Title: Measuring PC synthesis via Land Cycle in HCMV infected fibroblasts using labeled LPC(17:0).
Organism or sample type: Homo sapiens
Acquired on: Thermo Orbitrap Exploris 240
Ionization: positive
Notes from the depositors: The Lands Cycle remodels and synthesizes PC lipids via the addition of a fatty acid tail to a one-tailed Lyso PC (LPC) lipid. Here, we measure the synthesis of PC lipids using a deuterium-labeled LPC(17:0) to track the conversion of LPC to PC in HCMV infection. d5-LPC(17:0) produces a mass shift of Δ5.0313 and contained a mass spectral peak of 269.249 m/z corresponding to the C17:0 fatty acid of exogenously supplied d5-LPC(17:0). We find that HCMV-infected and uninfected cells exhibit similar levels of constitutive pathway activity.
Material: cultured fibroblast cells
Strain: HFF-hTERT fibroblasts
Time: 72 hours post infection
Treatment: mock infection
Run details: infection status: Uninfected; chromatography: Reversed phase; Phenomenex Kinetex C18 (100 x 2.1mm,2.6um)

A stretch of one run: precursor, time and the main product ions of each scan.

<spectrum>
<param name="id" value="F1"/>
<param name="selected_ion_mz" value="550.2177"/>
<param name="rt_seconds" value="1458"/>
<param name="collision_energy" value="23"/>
<mz>99.0067 174.8767 228.9658 522.0099 522.0594</mz>
<ab>0.54 0.58 1.00 0.63 0.50</ab>
</spectrum>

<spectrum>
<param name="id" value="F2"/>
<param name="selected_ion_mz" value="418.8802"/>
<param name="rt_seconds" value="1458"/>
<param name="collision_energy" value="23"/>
<mz>73.8661 90.1432 92.7689 107.6104 152.3737 163.2616</mz>
<ab>0.84 0.88 0.79 0.82 0.85 1.00</ab>
</spectrum>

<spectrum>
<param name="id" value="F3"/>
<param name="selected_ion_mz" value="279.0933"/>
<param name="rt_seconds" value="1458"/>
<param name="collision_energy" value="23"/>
<mz>58.9297 76.0133 80.0689 218.8549 228.9655 276.9998 279.0931</mz>
<ab>0.05 0.04 0.05 0.04 0.14 0.04 1.00</ab>
</spectrum>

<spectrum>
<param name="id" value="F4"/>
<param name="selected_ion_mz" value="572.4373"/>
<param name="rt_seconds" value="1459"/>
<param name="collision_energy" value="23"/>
<mz>68.9676 228.9656 286.2336 294.9275 385.2297 459.3509</mz>
<ab>0.83 0.89 0.82 0.88 0.92 1.00</ab>
</spectrum>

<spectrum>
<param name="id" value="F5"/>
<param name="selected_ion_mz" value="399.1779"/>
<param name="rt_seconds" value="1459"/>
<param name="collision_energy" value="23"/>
<mz>55.9958 65.0944 77.9494 228.9685 348.9500 380.1198 396.2203 399.1777</mz>
<ab>0.02 0.02 0.02 0.03 0.02 0.02 0.02 1.00</ab>
</spectrum>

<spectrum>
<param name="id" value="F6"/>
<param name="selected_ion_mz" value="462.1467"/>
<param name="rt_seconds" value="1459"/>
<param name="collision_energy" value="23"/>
<mz>99.1121 130.1301 139.8501 228.9693 282.0377 294.0685 317.7325 376.3036 403.0108 413.9230</mz>
<ab>0.14 0.13 0.15 1.00 0.14 0.14 0.16 0.14 0.16 0.15</ab>
</spectrum>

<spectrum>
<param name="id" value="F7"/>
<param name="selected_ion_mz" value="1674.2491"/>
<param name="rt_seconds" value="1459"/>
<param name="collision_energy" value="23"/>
<mz>159.0064 171.1862 176.5944 196.1081 202.0888 203.7291 228.9652 290.5463 344.7385 541.4834 574.3638 947.5419 1220.7904</mz>
<ab>0.13 0.12 0.13 0.15 0.24 0.12 1.00 0.13 0.13 0.15 0.15 0.15 0.15</ab>
</spectrum>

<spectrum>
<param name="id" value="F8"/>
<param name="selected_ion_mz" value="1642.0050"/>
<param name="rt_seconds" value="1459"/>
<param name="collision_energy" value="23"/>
<mz>169.0509 170.0134 202.0889 228.9676 293.3315 1206.9392</mz>
<ab>0.84 0.60 1.00 0.73 0.69 0.89</ab>
</spectrum>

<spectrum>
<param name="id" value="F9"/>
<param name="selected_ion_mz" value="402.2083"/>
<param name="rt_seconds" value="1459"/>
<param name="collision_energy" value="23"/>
<mz>52.9746 73.0605 103.0728 202.0780 224.7754</mz>
<ab>0.19 0.16 0.19 1.00 0.17</ab>
</spectrum>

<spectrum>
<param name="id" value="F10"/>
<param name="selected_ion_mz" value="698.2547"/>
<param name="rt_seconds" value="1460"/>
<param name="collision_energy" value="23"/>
<mz>88.9786 92.0114 128.0777 136.0862 202.0780 203.0844 209.1215 228.9636 255.9085 295.8878 315.6748 369.1205 530.9714 546.6870 656.8926</mz>
<ab>0.20 0.15 0.15 0.15 1.00 0.17 0.17 0.26 0.16 0.15 0.15 0.17 0.15 0.16 0.19</ab>
</spectrum>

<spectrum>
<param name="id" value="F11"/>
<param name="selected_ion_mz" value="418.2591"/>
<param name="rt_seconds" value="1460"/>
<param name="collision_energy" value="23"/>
<mz>50.0354 109.9373 157.1534 184.0200 202.0777 223.9576 228.9666 402.1661</mz>
<ab>0.20 0.19 0.20 0.20 1.00 0.21 0.26 0.23</ab>
</spectrum>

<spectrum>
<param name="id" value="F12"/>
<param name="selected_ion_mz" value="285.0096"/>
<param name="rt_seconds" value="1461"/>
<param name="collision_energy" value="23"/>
<mz>51.9806 69.0430 134.9262 154.8247 202.0779 203.0819 210.0509 259.0546</mz>
<ab>0.15 0.17 0.16 0.18 1.00 0.17 0.17 0.17</ab>
</spectrum>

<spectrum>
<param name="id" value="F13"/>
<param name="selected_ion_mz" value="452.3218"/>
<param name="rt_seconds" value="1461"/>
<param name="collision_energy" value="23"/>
<mz>55.8239 60.2470 65.0441 65.6109 71.8704 135.5544 147.2290 150.2803 176.5059 202.0779 446.7981</mz>
<ab>0.18 0.16 0.17 0.17 0.24 0.22 0.19 0.21 0.17 1.00 0.20</ab>
</spectrum>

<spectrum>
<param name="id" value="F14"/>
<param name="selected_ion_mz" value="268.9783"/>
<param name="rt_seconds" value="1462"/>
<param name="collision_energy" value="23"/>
<mz>202.0774 226.2265 228.9687 244.7694</mz>
<ab>1.00 0.18 0.22 0.17</ab>
</spectrum>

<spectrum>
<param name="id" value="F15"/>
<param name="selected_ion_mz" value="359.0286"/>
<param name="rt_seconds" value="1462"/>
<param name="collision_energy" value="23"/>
<mz>82.5271 130.5070 202.0775 286.5001 328.9911 349.3228</mz>
<ab>0.17 0.19 1.00 0.17 0.15 0.15</ab>
</spectrum>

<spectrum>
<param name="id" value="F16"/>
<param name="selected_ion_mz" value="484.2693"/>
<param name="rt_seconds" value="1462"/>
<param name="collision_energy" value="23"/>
<mz>89.0501 98.0955 228.9724 320.7666 343.1679 381.6678 392.4323 423.0247 453.4838 484.2752</mz>
<ab>0.26 0.32 0.40 0.26 0.29 0.24 0.28 0.29 0.27 1.00</ab>
</spectrum>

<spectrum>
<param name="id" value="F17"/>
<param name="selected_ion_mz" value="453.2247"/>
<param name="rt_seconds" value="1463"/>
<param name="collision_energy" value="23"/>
<mz>51.0040 57.9596 125.9466 170.0651 195.1875 227.0540 228.9576 228.9742 255.1897 440.1994 453.2267</mz>
<ab>0.20 0.24 0.23 0.23 0.21 0.22 0.80 0.74 0.21 0.21 1.00</ab>
</spectrum>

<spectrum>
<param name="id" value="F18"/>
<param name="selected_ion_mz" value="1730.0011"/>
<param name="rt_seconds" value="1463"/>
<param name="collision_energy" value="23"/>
<mz>187.1939 214.5608 228.9619 283.3364 329.1060 391.6337 408.2390 477.4006 1276.7446 1284.4202 1464.1299</mz>
<ab>0.75 0.81 1.00 0.81 0.82 0.95 0.83 0.86 0.92 0.86 0.88</ab>
</spectrum>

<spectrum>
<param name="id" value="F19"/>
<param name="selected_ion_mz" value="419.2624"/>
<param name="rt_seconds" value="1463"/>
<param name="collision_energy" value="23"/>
<mz>54.9567 55.9322 81.9090 280.9531 414.2583</mz>
<ab>0.80 0.83 0.91 1.00 0.87</ab>
</spectrum>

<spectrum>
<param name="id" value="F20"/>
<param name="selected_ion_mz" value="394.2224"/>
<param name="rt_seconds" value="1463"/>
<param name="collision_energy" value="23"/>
<mz>51.9305 92.9635 100.1277 228.9661 239.1349 324.2685 363.2326</mz>
<ab>0.45 0.54 0.52 1.00 0.55 0.50 0.52</ab>
</spectrum>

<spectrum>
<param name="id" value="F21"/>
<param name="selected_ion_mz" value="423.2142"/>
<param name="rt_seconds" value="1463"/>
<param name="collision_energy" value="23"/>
<mz>96.9082 108.0963 228.9650 373.3521 423.2137</mz>
<ab>0.05 0.05 0.13 0.06 1.00</ab>
</spectrum>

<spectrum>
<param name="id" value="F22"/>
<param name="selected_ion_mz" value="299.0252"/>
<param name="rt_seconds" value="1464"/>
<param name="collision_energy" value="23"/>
<mz>60.7425 63.2143 65.7677 67.6804 79.5963 81.0329 89.6945 90.7797 99.5398 136.2616 158.3691 225.1274</mz>
<ab>0.86 0.76 0.74 0.79 0.76 0.71 0.72 0.78 0.76 0.82 0.81 1.00</ab>
</spectrum>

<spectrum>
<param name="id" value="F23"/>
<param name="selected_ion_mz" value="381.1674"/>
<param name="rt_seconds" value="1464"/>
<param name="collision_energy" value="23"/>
<mz>55.1847 66.2292 67.6657 71.4097 74.0987 141.0228 160.3441 350.4496 381.1669</mz>
<ab>0.05 0.05 0.06 0.05 0.05 0.05 0.05 0.06 1.00</ab>
</spectrum>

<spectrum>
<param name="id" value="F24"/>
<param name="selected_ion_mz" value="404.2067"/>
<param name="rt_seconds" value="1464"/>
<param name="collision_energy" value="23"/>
<mz>126.8911 130.8427 225.9895 228.9628 231.9774 353.9435</mz>
<ab>0.73 0.77 0.64 0.79 0.95 1.00</ab>
</spectrum>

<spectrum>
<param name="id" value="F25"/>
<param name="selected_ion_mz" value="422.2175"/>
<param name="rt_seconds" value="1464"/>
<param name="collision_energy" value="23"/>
<mz>104.9169 127.0517 144.0647 202.0657</mz>
<ab>0.61 0.53 0.66 1.00</ab>
</spectrum>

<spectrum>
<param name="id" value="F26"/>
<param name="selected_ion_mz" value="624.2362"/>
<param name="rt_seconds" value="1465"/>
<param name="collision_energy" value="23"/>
<mz>161.9287 180.2299 242.0133 295.1030</mz>
<ab>0.72 0.74 0.73 1.00</ab>
</spectrum>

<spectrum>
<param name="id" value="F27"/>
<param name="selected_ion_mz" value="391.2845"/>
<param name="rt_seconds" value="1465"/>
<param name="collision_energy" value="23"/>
<mz>83.0729 165.0196 228.9687 229.8676 363.7097</mz>
<ab>0.77 0.73 1.00 0.86 0.94</ab>
</spectrum>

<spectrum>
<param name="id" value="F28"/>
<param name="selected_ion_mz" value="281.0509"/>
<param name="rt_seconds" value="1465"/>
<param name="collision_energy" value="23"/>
<mz>164.8101 165.0926 203.0704 208.9419 281.0517</mz>
<ab>0.31 0.32 0.30 0.27 1.00</ab>
</spectrum>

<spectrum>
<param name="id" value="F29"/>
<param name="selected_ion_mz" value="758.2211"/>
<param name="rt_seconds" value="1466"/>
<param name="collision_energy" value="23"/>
<mz>100.8908 130.1075 149.0450 167.0555 216.2009 221.0849 225.0434 228.9586 228.9732 239.0953 281.0509 293.8723 295.1034 299.0616 341.0188 355.0695 359.0284 414.4564 415.0371 429.0883 503.1077 513.0541 513.1310 562.3564 643.9564 657.1707 758.2189</mz>
<ab>0.05 0.06 0.09 0.06 0.05 0.13 0.09 0.08 0.10 0.18 0.36 0.05 0.09 1.00 0.10 0.45 0.42 0.04 0.37 0.53 0.44 0.04 0.05 0.05 0.05 0.05 0.10</ab>
</spectrum>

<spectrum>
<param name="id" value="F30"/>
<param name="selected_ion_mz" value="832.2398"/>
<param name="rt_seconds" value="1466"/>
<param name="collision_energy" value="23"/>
<mz>88.9751 159.8540 187.9128 189.7749 196.8039 202.0889 221.0849 228.9681 239.0952 281.0506 295.1034 299.0615 355.0702 358.8937 415.0374 429.0876 503.1076 578.6844 621.7548 806.8322</mz>
<ab>0.09 0.09 0.09 0.10 0.09 0.17 0.14 0.10 0.15 0.10 0.11 0.18 1.00 0.10 0.17 0.16 0.13 0.10 0.09 0.08</ab>
</spectrum>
